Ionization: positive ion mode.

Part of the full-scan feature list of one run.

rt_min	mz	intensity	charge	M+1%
2.33	102.012	1.0e1	-	-
2.37	314.176	1.2e1	-	-
2.38	128.955	4.4e1	-	-
2.43	328.201	2.0e1	-	-
2.44	114.969	1.4e1	-	-
2.44	121.090	1.4e1	-	-
2.44	158.003	2.0e1	-	-
2.47	186.963	2.8e1	-	-
2.49	130.010	9.1e0	-	-
2.50	116.072	2.1e1	-	-
2.50	117.939	1.1e1	-	-
2.52	102.015	9.1e0	-	-
2.55	452.174	1.5e1	1	20
2.55	131.051	3.1e1	-	-
2.55	149.062	2.7e1	-	-
2.55	103.057	2.0e1	-	-
2.57	115.965	1.2e1	-	-
2.58	565.157	2.5e1	-	-
2.58	115.962	1.3e1	-	-
2.58	114.973	9.0e0	-	-
2.59	145.932	1.4e1	-	-
2.60	434.163	3.1e1	-	-
2.60	311.127	1.2e1	-	-
2.61	368.099	3.7e1	-	-
2.62	130.970	4.2e1	-	-
2.62	111.022	2.3e1	-	-
2.63	158.005	2.5e1	-	-
2.63	112.961	1.5e1	-	-
2.66	252.077	9.1e0	-	-
2.66	155.035	2.0e1	-	-
2.66	382.176	1.9e1	-	-
2.67	171.068	1.1e1	-	-
2.67	110.021	9.1e0	-	-
2.70	128.952	3.4e1	-	-
2.71	115.968	1.3e1	-	-
2.71	404.153	2.4e1	-	-
2.72	159.972	9.1e0	-	-
2.73	111.021	2.1e1	-	-
2.73	171.997	1.0e1	-	-
2.73	111.988	8.5e0	-	-
2.75	281.158	1.5e1	-	-
2.76	102.016	9.3e0	-	-
2.77	114.971	1.6e1	-	-
2.77	158.007	2.1e1	-	-
2.78	260.163	2.2e1	-	-
2.78	331.000	1.0e1	-	-
2.79	219.052	2.4e1	-	-
2.79	115.971	1.2e1	-	-
2.83	346.201	9.1e0	-	-
2.87	158.010	2.6e1	-	-
2.87	262.133	1.3e1	-	-
2.91	363.172	2.9e1	-	-
2.91	143.961	1.1e1	-	-
2.93	145.936	1.4e1	-	-
2.93	114.975	1.1e1	-	-
2.93	158.005	2.8e1	-	-
2.94	186.961	2.9e1	-	-
2.96	332.226	1.8e1	-	-
3.00	102.016	1.4e1	-	-
3.04	130.012	1.3e1	-	-
3.06	100.511	9.1e0	-	-
3.07	158.006	2.8e1	-	-
3.08	115.969	1.2e1	-	-
3.08	159.967	1.0e1	-	-
3.09	186.958	3.1e1	-	-
3.09	139.031	9.1e0	-	-
3.10	117.940	1.4e1	-	-
3.11	169.986	8.5e0	-	-
3.12	111.021	2.6e1	-	-
3.12	114.973	1.1e1	-	-
3.13	229.160	3.9e1	-	-
3.13	111.986	1.4e1	-	-
3.15	186.963	3.1e1	-	-
3.16	154.981	1.2e1	-	-
3.18	158.008	2.9e1	-	-
3.19	112.968	1.5e1	-	-
3.19	130.073	1.0e1	-	-
3.20	112.018	1.1e1	-	-
3.20	146.063	2.0e1	-	-
3.20	321.162	1.6e1	-	-
3.21	593.207	3.3e1	-	-
3.22	307.175	5.2e1	-	-
3.22	249.077	4.3e1	-	-
3.22	184.987	9.1e0	-	-
3.23	484.049	1.7e1	-	-
3.23	102.017	1.5e1	-	-
3.26	396.067	9.1e0	-	-
3.27	727.214	2.0e1	-	-
3.28	743.206	2.8e1	-	-
3.29	172.004	9.1e0	-	-
3.31	145.937	1.7e1	-	-
3.31	339.101	1.5e1	-	-
3.31	374.228	1.1e1	-	-
3.32	145.933	1.5e1	-	-
3.32	169.056	1.4e1	-	-
3.32	115.968	1.4e1	-	-
3.32	114.975	1.1e1	-	-
3.36	186.958	2.1e1	-	-
3.37	581.151	1.5e1	-	-
3.37	113.967	5.2e1	-	-
3.37	112.016	1.1e1	-	-
3.38	114.094	1.2e1	-	-
3.39	524.740	1.2e1	-	-
3.41	115.965	1.1e1	-	-
3.42	158.007	3.0e1	-	-
3.43	130.015	1.1e1	-	-
3.44	169.980	8.1e0	-	-
3.46	145.935	1.3e1	-	-
3.47	110.019	1.2e1	-	-
3.49	114.971	1.1e1	-	-
3.49	100.509	9.1e0	-	-
3.50	128.953	4.1e1	-	-
3.50	111.985	1.4e1	-	-
3.50	110.021	1.3e1	-	-
3.50	374.233	9.4e0	-	-
3.51	611.163	4.4e1	1	37
3.53	130.010	1.2e1	-	-
3.54	112.018	1.3e1	-	-
3.56	117.094	1.5e1	-	-
3.56	379.070	1.4e1	-	-
3.60	607.600	5.4e1	2	115
3.60	1214.206	5.2e1	1	86
3.60	338.551	2.1e1	-	-
3.60	600.116	1.9e1	-	-
3.60	633.086	1.3e1	-	-
3.60	925.641	1.3e1	-	-
3.61	634.060	4.5e1	2	39
3.61	597.148	4.3e1	-	-
3.61	603.135	4.2e1	-	-
3.61	680.069	2.8e1	-	-
3.61	681.074	2.6e1	-	-
3.61	583.950	1.9e1	-	-
3.62	158.003	2.3e1	-	-
3.62	318.036	1.9e1	-	-
3.62	115.966	1.0e1	-	-
3.64	177.059	3.4e1	-	-
3.65	111.021	3.3e1	-	-
3.65	171.990	9.8e0	-	-
3.66	727.218	2.5e1	-	-
3.66	100.510	1.0e1	-	-
3.66	102.019	9.8e0	-	-
3.67	444.215	2.0e1	-	-
3.67	159.967	1.1e1	-	-
3.68	479.094	1.4e1	-	-
3.70	147.049	1.6e1	-	-
3.70	110.023	1.0e1	-	-
3.70	128.954	3.8e1	-	-
3.70	774.219	9.1e0	-	-
3.71	743.216	3.2e1	-	-
3.72	158.005	3.0e1	-	-
3.72	437.190	2.0e1	-	-
3.72	145.935	1.2e1	-	-
3.72	115.966	1.0e1	-	-
3.74	117.939	8.5e0	-	-
3.75	145.931	1.3e1	-	-
3.75	114.973	1.1e1	-	-
3.75	111.987	1.4e1	-	-
3.75	171.996	9.1e0	-	-
3.77	596.176	4.1e1	-	-
3.78	110.019	1.0e1	-	-
3.80	603.135	5.1e1	-	-
3.80	1794.363	2.5e1	-	-
3.80	675.089	2.1e1	-	-
3.80	1164.289	1.8e1	-	-
3.80	610.121	1.6e1	-	-
3.80	682.073	1.6e1	-	-
3.80	1213.222	1.5e1	-	-
3.80	1740.419	1.1e1	-	-
3.81	681.078	4.9e1	-	-
3.81	635.073	4.5e1	-	-
3.81	598.144	2.4e1	-	-
3.81	924.141	1.4e1	1	86
3.81	599.125	1.4e1	-	-
3.81	619.112	1.3e1	-	-
3.81	338.550	3.2e1	-	-
3.81	585.296	2.0e1	-	-
3.81	724.066	1.6e1	1	56
3.81	1798.370	1.0e1	-	-
3.82	1214.718	1.0e1	-	-
3.83	186.965	2.7e1	-	-
3.83	728.212	2.3e1	-	-
3.83	629.138	1.9e1	-	-
3.85	1162.294	5.3e1	-	-
3.85	607.132	1.1e1	-	-
3.85	339.552	1.1e1	-	-
3.85	117.935	9.1e0	-	-
3.85	632.061	9.1e0	-	-
3.86	408.182	2.8e1	-	-
3.86	407.176	1.2e1	-	-
3.86	1185.267	1.4e1	-	-
3.86	114.975	1.0e1	-	-
3.87	1199.229	2.8e1	-	-
3.87	115.971	9.1e0	-	-
3.88	600.111	4.1e1	-	-
3.89	587.144	3.9e1	-	-
3.89	529.144	1.0e1	-	-
3.90	215.079	1.6e1	-	-
3.91	111.023	2.8e1	-	-
3.91	186.958	2.6e1	-	-
3.91	102.015	8.3e0	-	-
